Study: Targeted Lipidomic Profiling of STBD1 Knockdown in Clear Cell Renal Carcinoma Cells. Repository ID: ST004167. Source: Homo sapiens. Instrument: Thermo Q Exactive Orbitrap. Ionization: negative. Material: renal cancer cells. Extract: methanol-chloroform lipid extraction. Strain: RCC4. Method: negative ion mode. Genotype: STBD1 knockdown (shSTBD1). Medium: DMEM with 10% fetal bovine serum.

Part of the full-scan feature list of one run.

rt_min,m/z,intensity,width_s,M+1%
1.56,504.274,1.7e4,10,-
1.56,552.331,1.5e4,11,-
1.62,249.149,2.7e4,9,-
1.62,458.292,1.5e4,12,-
1.65,502.295,5.0e4,12,29
1.67,473.283,8.2e4,14,28
1.71,530.288,2.2e4,10,-
1.76,608.319,3.9e4,11,-
1.76,436.060,3.6e4,9,-
1.76,426.031,3.5e4,11,-
1.76,634.334,3.1e4,12,40
1.76,428.028,3.0e4,9,-
1.79,480.311,3.4e4,8,33
1.79,217.865,3.1e4,61,-
1.79,373.275,2.7e4,10,-
1.79,506.325,2.4e4,17,-
1.79,255.822,2.3e4,72,-
1.79,265.851,2.0e4,73,-
1.82,719.318,3.0e4,9,-
1.82,571.377,2.5e4,11,-
1.82,823.343,2.4e4,13,-
1.82,229.920,2.4e4,40,-
1.82,213.076,1.9e4,13,-
1.82,267.848,1.9e4,19,-
1.82,341.270,1.8e4,25,-
1.84,563.362,1.1e5,11,30
1.84,687.368,1.1e5,11,52
1.84,452.278,9.9e4,11,33
1.84,625.362,6.0e4,13,43
1.84,755.355,5.6e4,11,60
1.84,703.348,4.8e4,9,-
1.84,573.428,4.4e4,6,-
1.84,215.868,4.2e4,87,-
1.84,845.340,4.1e4,9,48
1.84,590.380,3.2e4,6,-
1.84,640.372,3.0e4,9,-
1.84,839.323,2.8e4,13,-
1.84,248.985,2.6e4,118,-
1.84,248.687,2.5e4,11,-
1.84,236.105,2.4e4,16,-
